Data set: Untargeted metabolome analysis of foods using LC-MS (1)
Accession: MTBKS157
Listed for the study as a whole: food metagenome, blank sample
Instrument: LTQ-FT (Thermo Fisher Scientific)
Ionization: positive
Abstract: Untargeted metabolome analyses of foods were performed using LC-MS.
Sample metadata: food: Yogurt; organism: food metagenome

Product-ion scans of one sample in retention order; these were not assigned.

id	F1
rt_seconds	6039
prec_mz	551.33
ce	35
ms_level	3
# m/z	I
495.2913	100.0
$$$$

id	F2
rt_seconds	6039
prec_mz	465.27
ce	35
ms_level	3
# m/z	I
133.0823	12.7
176.9132	5.2
182.7048	7.7
221.0858	5.4
239.1174	5.3
270.9592	8.7
283.2423	100.0
315.0113	15.0
$$$$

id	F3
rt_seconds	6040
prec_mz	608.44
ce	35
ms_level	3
# m/z	I
495.3253	6.5
496.3950	39.3
551.6160	24.8
552.3819	100.0
$$$$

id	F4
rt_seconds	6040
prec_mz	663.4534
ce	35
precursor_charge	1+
# m/z	I
495.3984	7.5
551.3961	49.1
607.4086	100.0
$$$$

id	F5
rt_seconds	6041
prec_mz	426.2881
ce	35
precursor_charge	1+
# m/z	I
220.8753	5.7
279.1985	5.6
357.2096	5.5
367.1993	4.2
370.1565	5.0
373.3489	5.4
381.1177	4.8
385.2000	6.8
390.1456	7.7
391.1615	10.8
394.2844	4.4
395.2546	9.5
408.0895	100.0
409.2358	25.0
$$$$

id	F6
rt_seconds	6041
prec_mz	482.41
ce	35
# m/z	I
283.3135	5.2
464.6829	16.2
465.3033	100.0
$$$$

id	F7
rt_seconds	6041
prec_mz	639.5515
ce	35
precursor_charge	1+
# m/z	I
371.2746	9.2
372.3784	8.9
384.4584	18.9
389.3223	13.5
390.1818	11.2
402.4274	7.3
495.5663	46.5
496.5923	100.0
513.1453	19.7
514.1291	50.6
536.2580	8.4
612.6165	11.3
621.9630	35.0
622.7141	27.2
$$$$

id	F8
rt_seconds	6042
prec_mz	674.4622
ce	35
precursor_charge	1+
# m/z	I
269.0462	15.1
421.3292	19.7
526.1950	18.8
527.4316	14.5
545.0986	90.6
583.5952	18.9
585.6636	14.1
600.4818	34.8
601.1994	100.0
627.9807	22.1
639.4933	63.9
655.4444	26.2
656.4180	49.9
657.2914	83.3
$$$$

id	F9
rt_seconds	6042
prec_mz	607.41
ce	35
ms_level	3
# m/z	I
495.4419	28.0
551.2302	100.0
551.8633	6.8
$$$$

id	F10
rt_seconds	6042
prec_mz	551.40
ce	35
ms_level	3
# m/z	I
495.3032	100.0
$$$$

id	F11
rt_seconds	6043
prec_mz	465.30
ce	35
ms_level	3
# m/z	I
161.2156	5.1
177.1136	6.8
220.7330	10.8
226.3150	4.2
239.2857	7.0
271.1602	20.1
283.2440	100.0
314.9832	6.8
376.9692	6.6
421.2969	11.5
$$$$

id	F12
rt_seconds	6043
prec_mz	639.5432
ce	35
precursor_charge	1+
# m/z	I
383.3628	17.1
389.3734	9.8
401.1973	5.1
495.4995	100.0
513.0354	33.0
621.5346	13.8
$$$$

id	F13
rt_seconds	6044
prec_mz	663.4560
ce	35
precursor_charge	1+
# m/z	I
495.3768	6.4
551.3731	49.3
607.3361	100.0
$$$$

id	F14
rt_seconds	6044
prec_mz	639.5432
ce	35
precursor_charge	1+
# m/z	I
369.3824	15.3
383.3596	50.2
389.2800	29.2
390.4451	26.3
477.7160	13.8
495.5279	100.0
512.7526	34.7
513.5136	43.0
514.3194	25.4
535.2861	15.1
612.7770	14.1
621.7492	50.7
622.7936	38.8
623.4330	20.2
$$$$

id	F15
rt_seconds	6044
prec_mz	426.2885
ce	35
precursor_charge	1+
# m/z	I
159.8678	16.6
208.0690	10.5
210.8211	11.0
234.8130	5.9
356.3796	9.6
357.3136	6.9
363.0521	11.7
372.8015	8.3
377.2526	8.6
381.3586	9.8
390.8757	5.8
395.0619	16.3
408.1336	100.0
409.2163	9.5
$$$$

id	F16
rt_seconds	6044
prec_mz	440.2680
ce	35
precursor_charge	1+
# m/z	I
159.9864	16.1
191.1743	10.1
254.0062	7.3
261.0907	5.7
311.1635	4.7
356.9641	7.3
398.3938	7.3
404.8072	32.1
407.9482	9.5
409.4623	33.6
422.0778	100.0
423.1956	19.4
$$$$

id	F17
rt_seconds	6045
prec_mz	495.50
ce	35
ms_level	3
# m/z	I
159.0016	4.4
183.1290	6.6
243.1853	73.3
261.1080	13.3
266.7449	4.5
295.3609	4.0
313.1003	12.6
341.2750	10.6
376.0482	4.4
479.4589	100.0
$$$$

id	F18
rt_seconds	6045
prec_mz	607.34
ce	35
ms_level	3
# m/z	I
495.3391	30.2
551.4388	100.0
$$$$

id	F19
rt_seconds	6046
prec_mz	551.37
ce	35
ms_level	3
# m/z	I
495.3098	100.0
$$$$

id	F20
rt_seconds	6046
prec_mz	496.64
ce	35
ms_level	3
# m/z	I
183.1187	4.4
240.2255	12.7
241.7983	10.5
243.1166	30.9
244.2072	40.2
254.5528	8.8
261.2440	6.1
279.5795	7.0
284.2014	20.7
296.4322	8.4
314.2621	18.4
345.2077	12.8
398.2141	11.7
480.4684	100.0
$$$$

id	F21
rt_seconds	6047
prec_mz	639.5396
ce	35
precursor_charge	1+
# m/z	I
383.4674	22.1
389.2629	7.3
495.4867	100.0
512.5232	6.6
513.2515	29.3
621.4720	9.7
$$$$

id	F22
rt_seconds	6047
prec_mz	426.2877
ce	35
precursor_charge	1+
# m/z	I
160.8191	12.9
216.1284	16.8
221.0254	12.4
244.2320	10.9
254.2974	11.6
274.2055	18.3
310.2874	9.3
328.2405	7.2
339.0331	13.9
376.8832	13.1
390.7213	9.1
395.3239	10.3
408.0844	100.0
409.4911	16.0
$$$$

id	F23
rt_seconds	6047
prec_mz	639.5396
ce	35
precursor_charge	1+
# m/z	I
371.2613	7.6
383.3116	16.4
389.3206	10.6
390.2755	6.9
495.4959	40.7
496.4890	100.0
512.8605	8.4
513.6266	14.6
514.2838	32.5
611.5599	7.8
612.5789	7.9
621.4558	12.9
622.5131	22.7
623.3358	8.1
$$$$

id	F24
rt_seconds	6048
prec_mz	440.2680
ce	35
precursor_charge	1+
# m/z	I
281.3533	13.1
346.1216	10.1
353.2953	20.6
369.9813	9.7
373.1964	12.1
383.9766	25.5
394.0783	14.4
397.4642	12.0
404.1166	10.8
405.0064	24.4
408.6871	26.4
409.4492	14.2
422.2691	100.0
423.2735	33.0
$$$$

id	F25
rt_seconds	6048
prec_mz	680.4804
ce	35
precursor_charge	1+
# m/z	I
259.3086	18.1
332.8774	26.6
409.3912	28.0
496.2836	15.1
589.2642	13.4
595.4096	13.2
606.4456	23.0
617.5473	37.8
631.6453	28.3
637.4799	16.2
644.0634	13.6
645.2887	24.6
662.4923	100.0
663.3187	66.2
$$$$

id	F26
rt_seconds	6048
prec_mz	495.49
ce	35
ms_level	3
# m/z	I
183.3135	14.6
197.1491	5.5
225.1640	9.1
232.7187	14.4
243.1648	100.0
276.9921	11.6
285.6259	4.9
297.2684	23.8
310.2527	4.6
311.3284	4.6
313.5779	8.7
479.5036	72.3
$$$$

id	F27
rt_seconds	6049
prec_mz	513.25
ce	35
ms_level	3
# m/z	I
190.8664	100.0
260.2639	47.4
$$$$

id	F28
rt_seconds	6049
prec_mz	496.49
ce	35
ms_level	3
# m/z	I
182.8841	13.5
197.0110	17.5
239.4455	56.9
243.2300	33.1
244.0092	67.9
254.3696	100.0
261.0141	34.3
285.2958	61.6
299.5135	13.6
314.6501	48.4
337.5580	22.3
370.1163	30.5
480.0916	58.5
480.7289	71.1
$$$$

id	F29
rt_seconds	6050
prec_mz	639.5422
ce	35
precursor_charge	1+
# m/z	I
383.4355	25.4
389.3233	7.2
495.4587	100.0
512.9965	50.5
611.6077	5.4
621.5220	13.1
$$$$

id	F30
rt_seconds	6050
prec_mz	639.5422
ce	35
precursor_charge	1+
# m/z	I
191.0815	7.6
384.4329	22.0
387.2512	5.5
389.2198	8.6
407.1051	6.3
495.4687	35.8
496.5598	100.0
513.2690	16.4
514.0803	35.2
611.5283	8.2
612.6342	15.7
621.6094	9.6
622.4406	13.9
623.2925	9.4
$$$$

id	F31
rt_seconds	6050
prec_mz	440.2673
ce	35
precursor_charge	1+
# m/z	I
175.0512	4.7
211.0404	6.5
383.2234	7.4
384.1298	5.3
405.1480	6.9
409.2820	6.2
422.2776	100.0
423.3119	17.4
$$$$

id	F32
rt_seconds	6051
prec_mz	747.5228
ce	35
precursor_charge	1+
# m/z	I
344.2484	8.4
407.1476	5.4
478.4552	5.6
548.4592	5.6
583.8458	5.1
611.1967	7.1
612.3776	22.3
638.7170	5.1
661.7312	5.2
663.2592	100.0
666.1340	17.0
703.8317	6.8
716.2455	8.8
729.4461	22.1
$$$$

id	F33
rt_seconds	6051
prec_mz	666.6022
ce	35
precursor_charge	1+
# m/z	I
267.1966	28.6
367.7923	23.6
458.1431	39.8
466.5226	100.0
494.5099	21.8
553.5067	24.4
554.5610	24.4
581.2573	21.3
610.3178	59.8
617.1440	33.1
620.9475	33.0
648.1462	58.8
648.8873	25.9
649.5254	22.8
$$$$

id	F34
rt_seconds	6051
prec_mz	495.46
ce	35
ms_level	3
# m/z	I
182.9982	28.5
205.0692	4.7
241.1743	5.0
243.1343	69.6
249.1088	6.5
260.9594	19.2
279.1321	9.6
283.9463	5.4
295.3011	25.1
313.1892	10.4
397.4761	7.0
479.0065	44.8
479.6190	100.0
$$$$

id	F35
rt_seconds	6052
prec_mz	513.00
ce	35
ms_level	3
# m/z	I
485.9894	100.0
$$$$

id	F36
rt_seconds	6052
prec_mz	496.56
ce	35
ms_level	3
# m/z	I
180.7588	34.8
184.1714	51.9
212.1322	91.7
233.3641	51.8
244.3225	23.5
327.3224	100.0
$$$$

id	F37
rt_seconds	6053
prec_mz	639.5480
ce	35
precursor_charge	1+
# m/z	I
371.2879	10.4
383.4075	27.2
389.3438	12.8
401.1942	7.0
495.5700	100.0
512.6136	7.6
513.2836	37.8
583.2203	11.2
611.5191	6.1
621.4674	28.3
$$$$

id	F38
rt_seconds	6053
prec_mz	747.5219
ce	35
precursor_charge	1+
# m/z	I
335.2458	21.9
374.7283	14.6
429.3211	19.4
587.2177	18.8
607.5089	20.6
611.7769	68.3
612.6485	64.0
663.0315	47.5
663.6335	100.0
673.3808	15.5
698.4791	15.7
715.5773	27.0
716.2376	33.7
729.5903	36.7
$$$$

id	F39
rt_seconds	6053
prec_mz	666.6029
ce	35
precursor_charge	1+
# m/z	I
458.3474	29.0
481.2836	24.9
506.5611	20.1
512.1310	20.2
563.2659	21.8
582.8736	24.8
592.3968	34.5
609.4585	95.5
610.2858	100.0
617.4224	23.1
620.2623	36.9
648.0425	60.2
648.7552	50.4
649.6800	40.0
$$$$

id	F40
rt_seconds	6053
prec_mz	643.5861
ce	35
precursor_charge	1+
# m/z	I
222.0500	42.4
256.7823	34.1
270.9952	49.1
294.2304	26.5
336.8857	27.5
372.3455	23.6
417.9194	30.1
419.2412	43.4
520.3915	26.2
569.3063	62.5
572.2831	81.9
597.8336	22.5
625.8944	74.6
626.5206	100.0
$$$$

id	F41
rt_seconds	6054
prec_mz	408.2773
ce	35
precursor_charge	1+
# m/z	I
377.2546	100.0
390.3426	17.4
$$$$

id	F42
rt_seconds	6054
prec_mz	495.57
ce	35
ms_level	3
# m/z	I
159.0123	23.3
165.0894	14.9
182.9218	45.7
210.9557	16.7
225.0416	43.4
227.0652	65.3
243.1640	83.8
265.3078	34.7
284.1426	64.6
295.0950	100.0
353.9182	13.6
439.4971	23.5
477.5565	22.8
479.4422	77.4
$$$$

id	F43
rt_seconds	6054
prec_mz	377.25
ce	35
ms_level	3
# m/z	I
154.6306	38.2
177.2437	11.0
195.1883	100.0
226.8492	9.1
271.2017	22.1
304.9547	37.6
315.4500	17.4
332.7138	15.3
$$$$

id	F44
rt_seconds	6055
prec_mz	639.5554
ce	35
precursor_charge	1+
# m/z	I
359.1652	5.0
369.1746	8.3
371.2634	5.3
383.4272	24.4
389.2213	19.7
401.2581	9.1
495.5368	100.0
512.6821	12.7
513.3028	23.8
527.1534	5.8
582.4349	5.7
583.4064	23.8
611.6393	22.5
621.5725	63.0
$$$$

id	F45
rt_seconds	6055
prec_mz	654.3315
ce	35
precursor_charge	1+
# m/z	I
383.6571	4.8
401.3861	5.0
599.6705	4.9
612.0963	6.2
625.2275	5.6
635.5942	29.6
636.8036	62.6
637.5055	100.0
$$$$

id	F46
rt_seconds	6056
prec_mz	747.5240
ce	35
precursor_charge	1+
# m/z	I
447.3008	12.1
450.4047	11.2
451.3318	12.3
478.3857	18.3
611.1694	31.8
612.4600	12.4
622.6164	13.7
642.7791	10.9
659.4075	10.6
663.5131	100.0
685.5733	13.7
687.3174	11.1
728.7254	23.9
729.4415	62.5
$$$$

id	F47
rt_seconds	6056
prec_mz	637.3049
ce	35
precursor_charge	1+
# m/z	I
525.3968	11.9
581.2521	100.0
$$$$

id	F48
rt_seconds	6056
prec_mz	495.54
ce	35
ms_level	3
# m/z	I
176.6627	28.7
183.1406	7.5
225.0110	13.5
243.1864	45.0
261.1594	8.8
295.2731	19.4
310.8084	15.4
313.3592	24.1
479.6017	100.0
$$$$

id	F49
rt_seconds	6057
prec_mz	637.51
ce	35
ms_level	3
# m/z	I
525.3409	13.3
581.2975	100.0
$$$$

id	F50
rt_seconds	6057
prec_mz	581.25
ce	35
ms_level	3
# m/z	I
469.1326	6.0
525.2689	100.0
$$$$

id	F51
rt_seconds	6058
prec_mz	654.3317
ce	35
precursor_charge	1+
# m/z	I
635.5974	9.2
637.2746	100.0
$$$$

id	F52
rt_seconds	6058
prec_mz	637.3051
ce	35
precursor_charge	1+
# m/z	I
525.3498	13.7
581.3002	100.0
$$$$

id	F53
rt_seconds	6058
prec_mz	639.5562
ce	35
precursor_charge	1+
# m/z	I
218.8342	6.1
371.2330	14.2
383.3539	11.2
389.3711	15.3
406.9212	14.2
495.5865	27.0
513.2896	11.2
527.4020	12.4
582.3563	40.9
583.4203	100.0
603.8593	6.6
611.4446	24.1
621.4999	77.6
622.5882	9.7
$$$$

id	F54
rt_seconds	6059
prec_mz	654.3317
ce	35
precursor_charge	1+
# m/z	I
613.2477	6.2
636.4501	10.4
637.4839	20.5
638.3964	100.0
$$$$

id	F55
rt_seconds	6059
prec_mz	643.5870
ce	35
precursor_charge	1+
# m/z	I
372.1631	18.2
374.3775	29.7
389.1620	16.0
492.3314	21.2
547.1371	44.0
583.4379	17.7
584.2211	31.6
592.9810	22.4
594.0504	33.3
597.8652	18.2
608.5912	39.7
612.3647	54.3
625.4990	100.0
626.2568	36.1
$$$$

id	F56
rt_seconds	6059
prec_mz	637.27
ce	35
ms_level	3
# m/z	I
525.3316	14.3
581.3753	100.0
$$$$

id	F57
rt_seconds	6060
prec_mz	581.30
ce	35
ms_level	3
# m/z	I
469.0754	6.7
525.2836	100.0
$$$$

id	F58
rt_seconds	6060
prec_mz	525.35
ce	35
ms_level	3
# m/z	I
413.2292	5.3
469.2325	100.0
$$$$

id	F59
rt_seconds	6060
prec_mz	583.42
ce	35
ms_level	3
# m/z	I
470.5506	6.0
471.3019	7.5
526.4319	45.1
527.3453	100.0
$$$$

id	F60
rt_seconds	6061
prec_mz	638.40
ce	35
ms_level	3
# m/z	I
526.2117	8.9
581.5033	18.8
582.3783	100.0
$$$$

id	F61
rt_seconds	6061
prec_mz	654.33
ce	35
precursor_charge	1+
# m/z	I
637.3019	100.0
$$$$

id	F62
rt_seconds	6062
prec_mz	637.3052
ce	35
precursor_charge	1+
# m/z	I
525.2958	14.1
581.2977	100.0
$$$$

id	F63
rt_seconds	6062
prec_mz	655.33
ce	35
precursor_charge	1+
# m/z	I
636.4539	6.3
637.5882	22.6
638.3787	100.0
$$$$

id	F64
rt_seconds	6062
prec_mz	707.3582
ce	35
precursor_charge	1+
# m/z	I
637.3964	100.0
689.6600	5.9
$$$$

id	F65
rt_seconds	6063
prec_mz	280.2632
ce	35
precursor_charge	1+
# m/z	I
184.1703	4.4
198.1457	5.1
245.2022	45.5
249.1089	6.8
263.2992	100.0
$$$$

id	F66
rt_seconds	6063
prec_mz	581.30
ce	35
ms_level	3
# m/z	I
469.2303	6.5
525.2731	100.0
$$$$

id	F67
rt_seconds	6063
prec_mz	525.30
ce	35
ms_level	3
# m/z	I
239.1758	5.0
413.2429	12.9
469.1537	100.0
$$$$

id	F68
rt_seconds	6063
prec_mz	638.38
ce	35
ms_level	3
# m/z	I
389.4330	5.3
526.3100	5.3
581.6047	22.4
582.4321	100.0
$$$$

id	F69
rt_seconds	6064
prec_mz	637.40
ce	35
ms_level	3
# m/z	I
525.1434	7.3
581.3796	100.0
$$$$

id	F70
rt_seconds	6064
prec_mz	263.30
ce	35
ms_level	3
# m/z	I
189.1790	4.0
245.2751	100.0
$$$$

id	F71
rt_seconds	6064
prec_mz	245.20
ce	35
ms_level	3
# m/z	I
119.0410	9.3
123.1417	19.4
132.9482	29.5
135.0059	30.9
137.0959	11.9
147.0954	72.9
149.1316	30.7
151.1440	8.6
161.0904	71.6
163.1644	61.3
175.1217	100.0
189.1577	72.5
203.2055	21.5
217.1786	31.1
$$$$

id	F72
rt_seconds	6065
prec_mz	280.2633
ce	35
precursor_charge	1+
# m/z	I
245.2110	45.3
263.2516	100.0
$$$$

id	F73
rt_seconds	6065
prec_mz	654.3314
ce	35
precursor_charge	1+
# m/z	I
636.7003	15.5
637.7966	30.6
638.4345	100.0
$$$$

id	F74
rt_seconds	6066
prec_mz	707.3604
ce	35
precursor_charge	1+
# m/z	I
615.5193	5.2
637.3578	100.0
657.6266	4.8
680.0903	6.9
688.6625	7.6
689.4880	9.3
691.0001	4.4
$$$$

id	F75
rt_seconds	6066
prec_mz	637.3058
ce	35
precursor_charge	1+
# m/z	I
525.3487	12.8
526.3573	14.3
581.2972	67.5
582.2884	100.0
$$$$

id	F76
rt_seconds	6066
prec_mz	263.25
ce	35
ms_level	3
# m/z	I
135.0676	4.2
161.0536	4.6
175.1629	6.3
189.1956	5.4
245.3016	100.0
$$$$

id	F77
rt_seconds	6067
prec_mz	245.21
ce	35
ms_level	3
# m/z	I
118.9655	10.4
121.0686	13.7
122.9446	18.5
132.9674	14.2
135.0490	12.0
147.0958	38.5
149.0588	20.8
161.0332	44.0
163.1672	27.8
175.1120	100.0
177.0470	12.5
189.1558	39.9
203.1597	34.7
217.1398	24.2
$$$$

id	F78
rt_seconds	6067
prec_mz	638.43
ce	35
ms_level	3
# m/z	I
417.6639	4.7
525.3534	5.2
526.2964	22.4
581.2726	14.4
582.2874	100.0
$$$$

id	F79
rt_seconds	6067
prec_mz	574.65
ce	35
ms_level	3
# m/z	I
295.1161	5.4
312.4001	15.9
320.4550	6.0
321.6602	11.4
322.4077	24.8
364.4460	4.8
366.3505	11.5
434.5784	4.1
450.4766	4.4
532.7690	7.8
556.6617	11.5
558.7003	100.0
559.8262	11.6
$$$$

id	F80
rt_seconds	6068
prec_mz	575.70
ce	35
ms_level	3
# m/z	I
194.0503	14.4
227.4759	20.4
263.2956	15.3
272.6008	14.3
295.6525	9.9
303.5681	15.7
306.8563	24.5
321.5675	27.0
366.6089	22.0
477.6339	20.5
533.5728	30.6
557.4716	18.8
558.5764	46.4
559.6321	100.0
$$$$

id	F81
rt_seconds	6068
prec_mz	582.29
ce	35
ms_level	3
# m/z	I
470.3607	10.0
525.3181	50.2
526.3544	100.0
$$$$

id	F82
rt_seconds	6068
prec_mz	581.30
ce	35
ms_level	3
# m/z	I
469.2390	12.1
525.2692	100.0
$$$$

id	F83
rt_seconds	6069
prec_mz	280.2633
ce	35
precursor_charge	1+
# m/z	I
245.2855	43.7
263.2473	100.0
$$$$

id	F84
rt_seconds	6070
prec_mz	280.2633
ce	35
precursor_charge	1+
# m/z	I
245.2666	6.3
246.2226	47.8
263.1913	20.2
264.2307	100.0
$$$$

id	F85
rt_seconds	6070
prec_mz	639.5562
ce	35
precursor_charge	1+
# m/z	I
233.2390	4.3
369.2980	7.7
371.3397	19.6
373.3837	4.8
389.3065	36.2
406.9682	11.2
467.5349	5.2
527.2409	6.5
582.2373	19.4
583.3901	59.5
603.5034	5.6
611.6353	31.4
621.5203	100.0
622.4041	7.3
$$$$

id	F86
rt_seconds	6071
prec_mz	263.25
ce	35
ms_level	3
# m/z	I
149.0704	4.3
161.0166	4.0
175.1262	4.1
245.2910	100.0
$$$$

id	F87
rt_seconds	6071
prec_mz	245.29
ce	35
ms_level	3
# m/z	I
109.0687	12.8
119.0269	11.7
121.0089	24.6
133.0336	33.7
135.0419	16.8
147.0340	90.7
149.0581	62.9
161.0853	87.6
163.1573	49.7
175.1424	100.0
189.1667	84.1
203.2383	43.8
216.4156	18.5
217.3027	28.1
$$$$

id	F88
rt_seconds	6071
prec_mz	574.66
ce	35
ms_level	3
# m/z	I
304.2666	5.8
305.5274	5.6
320.4008	19.4
321.4329	6.0
322.5172	15.5
407.4825	5.5
422.2418	8.2
505.5962	5.7
558.6136	100.0
559.7534	23.1
$$$$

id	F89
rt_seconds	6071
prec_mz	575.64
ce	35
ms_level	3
# m/z	I
175.3852	14.4
235.1456	13.2
262.3230	12.8
295.2686	25.2
304.2298	72.6
320.1080	24.6
322.3638	70.4
323.4754	40.0
367.7559	12.8
420.7272	25.0
480.6206	17.0
493.3724	20.8
558.6415	87.4
559.6302	100.0
$$$$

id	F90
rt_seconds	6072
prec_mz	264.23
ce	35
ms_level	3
# m/z	I
164.0831	4.5
176.2029	5.4
246.2062	100.0
$$$$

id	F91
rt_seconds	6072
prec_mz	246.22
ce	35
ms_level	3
# m/z	I
105.0332	21.6
133.2023	25.7
135.9738	20.8
146.9559	21.4
148.0949	63.7
149.1160	28.1
150.1635	31.4
161.0993	30.8
162.0047	51.7
164.0976	37.6
175.2832	24.4
176.1440	96.3
190.2318	100.0
204.1261	58.8
$$$$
